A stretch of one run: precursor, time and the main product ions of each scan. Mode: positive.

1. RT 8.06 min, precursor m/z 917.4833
[616.1760,999]
[617.1780,504]
[618.1824,291]
[635.1967,221]
[437.1959,197]
[614.1829,195]
[169.1393,138]
[483.0211,116]
[557.1686,116]
[793.0997,116]
[268.2148,110]
[558.1682,110]
[709.5974,105]
[589.1098,103]
[860.2165,103]
[616.9006,101]
[749.5825,99]
[616.6831,92]
[821.7527,90]
[136.0046,88]
[880.7259,88]
[822.8998,85]
[684.4047,83]
[872.7883,83]
[877.4923,83]
[750.1656,81]
[816.3192,81]
[815.1199,79]
[499.1666,77]
[656.1809,77]
[560.6865,75]
[615.0829,75]
[914.3577,75]
[711.1515,72]
[765.1588,72]
[514.5613,70]

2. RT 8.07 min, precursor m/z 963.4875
[616.1773,999]
[302.3044,460]
[617.1823,443]
[917.4836,266]
[303.3102,211]
[340.1898,155]
[872.0358,149]
[615.1789,136]
[679.1459,132]
[767.3900,130]
[557.1812,124]
[771.0107,124]
[552.0024,119]
[632.1089,119]
[616.3125,117]
[271.9827,115]
[411.1148,115]
[632.5643,113]
[778.1337,113]
[614.1595,111]
[690.1543,109]
[826.7637,109]
[943.1050,102]
[339.1994,100]
[916.0616,100]
[319.0836,98]
[618.1932,98]
[918.4792,98]
[723.3784,96]
[424.8792,94]
[572.3771,94]
[612.2727,94]
[827.7482,92]
[728.6550,87]
[792.7579,87]
[245.1053,85]

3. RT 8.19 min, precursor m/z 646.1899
[644.0099,999]
[646.1877,308]
[346.0699,87]
[540.9118,86]
[226.9502,84]
[510.8611,83]
[582.0116,80]
[478.7444,79]
[527.1700,77]
[325.1667,74]
[404.9042,73]
[551.1333,71]
[571.1353,68]
[582.2373,65]
[590.5118,65]
[111.0026,64]
[353.0165,64]
[400.1647,64]
[514.1283,64]
[639.1437,64]
[563.8438,61]
[387.1779,60]
[425.1954,60]
[644.0941,58]
[400.1249,57]
[495.1156,57]
[558.1402,57]
[360.1455,55]
[494.1639,55]
[499.1580,55]
[341.1303,54]
[568.1714,54]
[433.1608,52]
[632.8801,49]
[629.2904,48]
[306.0137,45]

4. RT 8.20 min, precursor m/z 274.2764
[274.2733,999]
[140.1415,359]
[139.1334,294]
[174.8947,174]
[193.9946,167]
[272.2564,163]
[216.2063,154]
[205.0269,145]
[110.0986,140]
[203.0597,136]
[245.9474,131]
[149.1203,129]
[119.0938,127]
[155.0870,127]
[175.9596,127]
[242.0863,124]
[206.9893,122]
[229.9704,120]
[184.9091,118]
[112.9929,115]
[226.2582,115]
[212.9383,111]
[194.9410,104]
[198.0655,104]
[232.9284,102]
[252.0586,102]
[272.2981,102]
[153.0638,99]
[102.0890,95]
[233.1836,88]
[256.1287,86]
[138.1250,81]
[254.0594,81]
[210.9508,77]
[233.0986,77]
[158.9272,52]

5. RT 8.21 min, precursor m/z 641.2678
[324.2929,999]
[507.2205,776]
[219.0482,723]
[182.0435,617]
[223.1259,617]
[600.9944,606]
[453.1732,595]
[510.9025,595]
[599.8387,595]
[341.1083,584]
[476.4829,584]
[501.0051,584]
[515.5554,553]
[590.9230,542]
[558.1545,531]
[267.1633,521]
[277.1040,521]
[290.9144,521]
[346.8775,521]
[366.0310,521]
[410.8851,489]
[340.2084,478]
[554.0621,478]
[582.0070,478]
[571.4875,468]
[573.5732,457]
[622.0152,457]
[234.0749,446]
[494.2317,446]
[235.1632,436]
[424.8960,436]
[510.9880,436]
[524.9882,436]
[303.2488,425]
[355.0387,425]
[515.9305,425]

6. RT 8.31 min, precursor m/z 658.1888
[616.1758,999]
[617.1738,414]
[557.1610,412]
[558.1656,117]
[618.1866,111]
[614.1832,89]
[615.1870,87]
[656.1697,55]
[559.1780,46]
[565.1393,42]
[543.1509,40]
[311.1035,39]
[498.1475,39]
[177.1071,35]
[555.1706,35]
[616.4777,35]
[123.0418,35]
[387.0134,35]
[513.0683,32]
[225.9140,32]
[542.2224,31]
[263.0544,30]
[562.8234,30]
[166.9825,29]
[501.4771,29]
[555.8480,29]
[593.2133,29]
[256.2719,28]
[433.7988,28]
[541.2265,28]
[343.2102,27]
[620.6929,27]
[616.7130,27]
[655.5797,27]
[542.1483,26]
[298.1206,26]

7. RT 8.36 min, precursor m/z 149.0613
[135.1044,999]
[134.0957,300]
[149.0604,129]
[105.0328,92]
[136.1074,87]
[120.0799,63]
[106.0027,40]
[107.0739,31]
[132.0013,30]
[142.0348,22]
[108.0757,19]
[133.9603,19]
[106.0355,18]
[123.1036,18]
[121.0873,16]
[112.9547,16]
[134.0712,16]
[132.0350,15]
[122.0988,15]
[117.0674,14]
[137.0720,14]
[118.0611,14]
[138.0872,13]
[102.0467,13]
[147.0352,13]
[136.8857,13]
[137.0953,11]

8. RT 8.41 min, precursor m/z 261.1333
[261.1302,999]
[222.1785,155]
[243.2177,127]
[201.1640,117]
[179.9684,115]
[202.8583,103]
[259.2834,103]
[194.9464,101]
[133.1052,92]
[224.1139,92]
[245.1508,92]
[111.0130,89]
[200.1688,89]
[249.1757,89]
[197.9758,85]
[259.1601,85]
[160.9835,84]
[249.0752,84]
[158.9271,77]
[242.2906,77]
[230.2450,70]
[259.1152,70]
[202.1673,63]
[203.1901,63]
[233.1957,63]
[259.2209,61]
[221.0793,59]
[107.9665,54]
[198.9655,52]

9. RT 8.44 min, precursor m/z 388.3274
[388.3223,999]
[228.2310,426]
[229.2353,89]
[354.2852,57]
[162.0864,55]
[177.0224,54]
[119.0503,53]
[350.3331,53]
[145.1038,52]
[282.9050,51]
[295.9118,50]
[359.2697,50]
[366.0880,50]
[380.2194,49]
[380.7202,49]
[186.1288,48]
[321.9841,47]
[215.1248,45]
[287.9585,45]
[383.0303,45]
[367.0291,44]
[264.2404,43]
[375.9704,43]
[184.9388,42]
[325.0087,42]
[371.3118,41]
[302.0888,40]
[286.9260,40]
[149.0256,38]
[217.0615,38]
[270.0204,38]
[291.0806,37]
[343.6934,34]
[229.0567,32]
[220.0449,31]
[247.9301,31]

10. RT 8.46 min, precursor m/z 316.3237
[316.3202,999]
[247.2412,335]
[149.0592,314]
[150.0697,208]
[215.9459,196]
[239.1566,196]
[255.1358,196]
[163.1472,190]
[205.0155,181]
[155.0844,163]
[269.1479,160]
[275.1429,157]
[214.9176,151]
[293.1112,151]
[270.9467,142]
[206.0626,136]
[231.2215,136]
[199.1621,133]
[271.2023,130]
[246.9190,121]
[182.9711,109]
[257.1903,100]
[291.1282,100]
[237.1480,97]

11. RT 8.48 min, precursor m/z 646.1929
[644.0089,999]
[581.2358,214]
[646.1907,212]
[613.2617,134]
[521.2127,114]
[631.1608,101]
[583.2387,100]
[506.1875,84]
[532.5298,79]
[345.1412,70]
[160.9886,69]
[354.1541,69]
[294.9096,68]
[644.2103,66]
[281.2405,65]
[582.2407,65]
[622.0096,65]
[644.3917,64]
[412.9086,63]
[603.0159,63]
[381.9016,62]
[375.9126,61]
[412.1689,61]
[433.1874,60]
[448.2227,60]
[493.2044,60]
[496.2055,60]
[544.8207,60]
[595.0811,60]
[505.0266,59]
[318.2276,57]
[614.2394,57]
[566.1713,56]
[611.8102,56]
[630.1439,56]
[286.1142,55]

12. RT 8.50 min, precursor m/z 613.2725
[557.1630,999]
[558.1661,263]
[555.1711,103]
[498.1509,92]
[556.1688,74]
[543.1378,71]
[557.2277,68]
[544.1520,65]
[365.3953,56]
[346.0772,55]
[378.9554,53]
[406.0062,48]
[178.0938,47]
[357.8867,46]
[475.0068,45]
[556.8527,45]
[557.9756,45]
[277.0144,44]
[598.1825,44]
[480.1388,43]
[540.0096,43]
[561.3042,43]
[210.8495,42]
[601.1357,42]
[604.1061,42]
[205.0126,41]
[215.1453,41]
[576.1497,41]
[455.9820,40]
[252.2670,39]
[286.9361,39]
[500.1722,39]
[173.0728,38]
[539.1462,38]
[572.9679,38]
[498.0692,37]

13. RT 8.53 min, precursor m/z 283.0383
[283.0352,999]
[117.0584,481]
[250.0521,252]
[198.0710,86]
[219.9504,84]
[170.9559,82]
[214.9935,78]
[234.9312,78]
[148.0189,74]
[121.1068,73]
[103.0787,72]
[118.0601,72]
[173.0911,72]
[244.0222,72]
[149.9113,68]
[165.9733,66]
[163.1395,63]
[216.0101,61]
[281.2537,60]
[266.2824,55]
[251.0539,47]
[247.1723,45]
[262.9705,35]
[118.9114,31]
[156.9762,31]

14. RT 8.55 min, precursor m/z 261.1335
[261.1300,999]
[259.1649,266]
[192.0121,95]
[222.1844,92]
[196.9718,89]
[221.0290,86]
[174.9932,85]
[186.9333,83]
[203.1475,83]
[213.1009,78]
[212.0099,72]
[259.2850,70]
[213.1561,69]
[220.9343,69]
[143.9960,66]
[164.9595,64]
[169.0772,64]
[233.0529,60]
[183.1433,58]
[219.0835,56]
[143.0828,55]
[224.0036,55]
[177.0859,36]

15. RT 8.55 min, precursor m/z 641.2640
[476.1773,999]
[641.2567,713]
[451.2008,646]
[495.2049,553]
[555.5384,466]
[303.1309,460]
[344.9563,453]
[552.6199,440]
[602.0116,433]
[172.1185,426]
[563.0642,426]
[431.1707,400]
[494.4249,393]
[539.9263,386]
[475.1716,360]
[639.3801,353]
[432.9163,346]
[615.9619,346]
[458.1660,340]
[609.2438,333]
[315.0898,326]
[445.4195,326]
[521.1782,313]
[578.9634,313]
[603.1868,313]
[323.0920,306]
[563.2437,306]
[443.1711,300]
[478.1914,300]
[481.9983,300]
[577.0289,300]
[588.9893,300]
[341.2111,293]
[384.9021,293]
[511.9689,293]
[550.2225,293]

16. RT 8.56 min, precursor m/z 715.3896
[658.1810,999]
[632.1675,355]
[572.1403,224]
[599.1718,221]
[675.2102,165]
[617.1314,162]
[633.1733,152]
[631.1650,143]
[629.1809,138]
[643.1531,128]
[659.1834,128]
[630.1627,125]
[657.2017,123]
[628.2273,112]
[615.1644,110]
[562.8848,105]
[639.7576,104]
[712.0542,104]
[564.1367,101]
[500.1487,96]
[518.9090,96]
[251.1461,92]
[510.6639,91]
[569.1964,91]
[589.1486,91]
[674.1453,91]
[579.8961,89]
[583.1499,89]
[615.9372,88]
[498.2423,84]
[573.1826,84]
[501.8649,83]
[581.1620,83]
[598.7909,83]
[674.1866,83]
[380.3008,81]

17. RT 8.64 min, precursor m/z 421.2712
[421.2677,999]
[350.2277,128]
[400.0732,83]
[167.9973,75]
[249.0784,70]
[248.0712,68]
[257.0723,65]
[278.1917,65]
[391.0810,62]
[177.1019,60]
[225.1257,60]
[380.1691,60]
[222.1727,59]
[241.0563,59]
[276.0813,59]
[153.0958,58]
[263.0449,58]
[346.0774,58]
[418.7404,58]
[184.0684,57]
[306.9684,57]
[309.9569,56]
[380.2467,56]
[203.9768,55]
[264.2696,55]
[343.2141,55]
[380.9029,55]
[402.1778,55]
[351.2320,54]
[345.0859,53]
[355.1180,53]
[342.2083,52]
[380.1226,52]
[149.0273,49]
[344.6793,49]
[346.9887,49]

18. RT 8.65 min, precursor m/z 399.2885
[282.2431,999]
[283.2457,290]
[310.2374,258]
[391.0718,180]
[203.1371,171]
[357.9953,130]
[197.1500,120]
[155.1514,91]
[367.9907,81]
[345.1894,79]
[239.9883,77]
[391.2181,77]
[188.9250,75]
[397.2956,75]
[348.9786,72]
[340.9724,71]
[95.0850,70]
[244.8843,69]
[360.1003,68]
[136.0140,67]
[263.0771,67]
[280.2435,67]
[330.9449,67]
[377.9953,65]
[311.2441,64]
[156.8940,63]
[242.0027,63]
[254.0562,63]
[172.1107,62]
[373.9628,62]
[376.9900,62]
[267.9381,61]
[379.3237,61]
[119.0460,60]
[226.1684,60]
[330.1706,60]

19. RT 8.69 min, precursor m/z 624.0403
[622.0291,999]
[540.0052,105]
[558.0147,66]
[477.9919,64]
[455.9870,54]
[331.9540,38]
[393.9694,36]
[289.9430,30]
[413.9749,29]
[624.0361,25]
[475.9932,25]
[333.9520,23]
[290.9294,22]
[541.0099,20]
[287.9441,20]
[415.9723,17]
[329.9583,17]
[351.9627,16]
[269.9345,16]
[411.9792,14]
[191.9569,14]
[274.9334,12]
[349.9616,12]
[247.9296,12]
[559.0285,11]
[245.9370,11]
[267.9409,10]

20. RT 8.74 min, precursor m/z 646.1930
[644.0109,999]
[545.1556,133]
[631.1526,101]
[207.0495,93]
[383.1552,91]
[512.9020,91]
[644.3016,88]
[399.1862,87]
[560.2678,83]
[206.9579,80]
[616.1777,78]
[178.9821,76]
[377.2607,76]
[451.2224,76]
[555.1403,74]
[556.1676,74]
[632.1525,73]
[236.9612,71]
[286.7914,67]
[374.8370,66]
[644.2107,66]
[559.1990,64]
[591.1212,64]
[613.2615,64]
[544.1638,63]
[572.1349,63]
[635.6873,63]
[172.1108,61]
[583.0303,61]
[634.1578,61]
[240.9235,60]
[627.2855,60]
[643.9228,60]
[339.1815,59]
[553.9954,59]
[617.1765,59]

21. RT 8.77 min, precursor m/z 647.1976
[644.0098,999]
[645.0070,180]
[604.1576,165]
[631.1578,165]
[599.3805,142]
[307.2159,112]
[499.2692,106]
[630.2043,106]
[632.1819,104]
[365.2280,103]
[370.0512,103]
[614.1556,103]
[224.0454,101]
[444.1982,101]
[615.1967,101]
[336.1934,99]
[593.8098,97]
[228.0639,93]
[324.2988,93]
[354.1392,91]
[562.1627,91]
[592.1282,91]
[645.1838,91]
[583.5394,89]
[603.1478,87]
[251.1025,85]
[343.2250,85]
[644.0891,82]
[525.1204,80]
[483.8790,78]
[425.0518,76]
[460.1904,76]
[468.4153,76]
[445.1887,72]
[499.1135,72]
[395.9717,70]

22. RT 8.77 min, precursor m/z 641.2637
[344.1752,999]
[404.1878,926]
[386.1883,854]
[430.1833,854]
[351.1867,690]
[412.1608,672]
[569.1585,608]
[247.0535,599]
[274.9844,572]
[341.2112,572]
[223.1615,563]
[316.1408,563]
[512.2483,554]
[408.9107,545]
[624.2432,536]
[249.1066,527]
[301.1349,509]
[470.0751,509]
[521.2192,490]
[340.8143,481]
[218.2154,472]
[594.0087,472]
[595.2607,472]
[345.1819,463]
[387.1897,463]
[429.9402,454]
[441.3255,445]
[133.0845,436]
[374.7751,436]
[340.1753,427]
[442.9366,427]
[196.0583,418]
[369.2286,409]
[370.1546,409]
[405.2086,409]
[443.1963,409]

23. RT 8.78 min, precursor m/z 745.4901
[745.4791,999]
[743.4588,185]
[179.0298,142]
[575.3207,142]
[549.3334,136]
[476.9563,124]
[315.0015,118]
[202.9859,116]
[572.3915,116]
[390.3091,110]
[550.9229,110]
[270.9794,104]
[365.2211,104]
[548.3129,104]
[641.7928,104]
[656.7420,102]
[284.9741,99]
[341.1707,99]
[708.7337,97]
[319.1406,95]
[402.2175,95]
[499.3408,95]
[558.9632,95]
[508.9025,93]
[432.3741,91]
[458.1689,91]
[630.9438,91]
[602.0094,87]
[686.2753,87]
[330.1089,85]
[487.2425,85]
[706.9811,85]
[461.2368,83]
[135.0131,81]
[536.8001,81]
[662.1644,81]

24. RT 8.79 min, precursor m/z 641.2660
[430.1718,999]
[278.1086,848]
[370.1469,688]
[445.5203,659]
[328.0907,650]
[412.1702,613]
[388.1535,594]
[293.8305,575]
[401.0130,575]
[340.1458,565]
[476.2133,547]
[427.2579,537]
[551.0023,528]
[567.2513,528]
[638.6657,528]
[211.1097,519]
[513.3118,519]
[160.0783,509]
[223.0961,500]
[611.2540,500]
[624.2480,500]
[485.5614,490]
[532.2174,490]
[609.2432,481]
[634.6685,481]
[133.0822,462]
[577.1006,462]
[371.1630,452]
[501.2231,443]
[555.1585,443]
[344.1848,434]
[339.9843,424]
[364.7868,424]
[356.9122,415]
[404.1974,415]
[461.1086,415]

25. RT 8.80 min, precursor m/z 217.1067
[217.1048,999]
[196.1069,120]
[153.0194,115]
[107.0853,108]
[141.0050,107]
[174.9972,105]
[175.1184,99]
[115.9589,94]
[197.1059,89]
[191.1197,86]
[174.0192,82]
[100.9920,76]
[153.9415,74]
[129.9827,73]
[174.1322,60]
[178.9819,57]
[186.9170,52]

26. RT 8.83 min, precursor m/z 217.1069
[217.1037,999]
[195.1382,111]
[126.0222,103]
[202.1106,96]
[154.9853,92]
[215.1231,86]
[158.9422,85]
[175.0025,83]
[187.1156,83]
[144.0294,82]
[176.0968,75]
[175.1473,72]
[148.0384,71]
[121.0608,69]
[166.9850,69]
[210.9304,69]
[140.9152,63]
[203.1049,56]
[102.9171,49]

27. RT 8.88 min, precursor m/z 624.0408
[622.0288,999]
[540.0039,107]
[477.9883,66]
[558.0165,56]
[475.9907,49]
[455.9878,44]
[331.9508,41]
[413.9748,37]
[624.0339,32]
[393.9705,31]
[541.0109,29]
[457.9864,27]
[289.9413,24]
[287.9511,23]
[311.9446,23]
[415.9690,21]
[351.9559,21]
[559.0306,20]
[172.1172,20]
[352.9435,19]
[344.0256,18]
[391.9716,18]
[353.9565,17]
[125.9899,17]
[373.9681,16]
[494.0022,16]
[411.9839,15]
[395.9652,13]
[375.9611,13]
[414.9648,13]
[372.9537,12]
[285.9548,12]
[224.9846,12]
[330.9410,12]
[354.9463,12]
[268.9932,12]

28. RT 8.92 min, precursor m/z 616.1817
[616.1759,999]
[557.1617,838]
[558.1603,237]
[559.1689,160]
[498.1483,87]
[614.1739,87]
[244.1870,83]
[172.1133,78]
[544.1458,71]
[416.9380,68]
[526.0372,65]
[173.0754,64]
[473.2344,64]
[497.1501,64]
[545.1691,64]
[268.1530,62]
[339.1958,62]
[337.1062,60]
[519.1583,58]
[589.1534,57]
[287.9415,56]
[330.1631,56]
[449.2710,56]
[602.1510,56]
[415.8253,55]
[572.0106,53]
[414.1469,51]
[446.9581,51]
[543.1423,51]
[311.9571,50]
[336.9198,50]
[539.9987,50]
[280.9935,49]
[499.1659,49]
[459.8061,48]
[242.1636,47]

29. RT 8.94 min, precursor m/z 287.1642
[287.1602,999]
[109.0944,96]
[285.2198,93]
[285.2780,92]
[243.1681,90]
[271.2678,90]
[188.9551,89]
[97.0630,86]
[269.1969,86]
[246.9565,81]
[262.9254,81]
[131.1060,80]
[152.0583,79]
[200.9213,74]
[166.0451,73]
[261.9742,73]
[265.9383,73]
[111.9860,71]
[169.0643,71]
[172.0846,67]
[268.2571,65]
[189.1603,64]
[209.1163,64]
[172.1211,62]
[242.9912,62]
[159.0752,60]
[285.1589,60]
[268.9162,58]
[268.2964,57]
[154.1317,55]
[269.2361,55]
[266.2629,54]
[159.1154,52]
[230.0941,52]
[237.9977,48]
[283.8833,45]

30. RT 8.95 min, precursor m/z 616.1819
[616.1758,999]
[557.1634,655]
[558.1603,247]
[499.1683,141]
[498.1554,136]
[614.1738,124]
[555.1655,117]
[559.1620,102]
[614.5069,86]
[287.1654,80]
[360.9957,79]
[535.1553,68]
[436.9797,66]
[303.0754,63]
[545.1552,63]
[548.2869,63]
[476.9998,60]
[544.1353,60]
[557.6654,60]
[301.0209,59]
[342.2118,59]
[607.1475,59]
[312.8752,57]
[323.8581,57]
[349.1830,56]
[443.9214,56]
[500.1521,56]
[480.1127,55]
[571.1020,54]
[501.1296,53]
[538.1566,53]
[335.1942,51]
[533.8486,51]
[281.1270,49]
[432.0266,49]
[486.3863,49]

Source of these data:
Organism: Streptococcus mutans
MS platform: maXis
Material: biofilm extract
Title: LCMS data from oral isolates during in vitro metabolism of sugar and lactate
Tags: oral bacteria
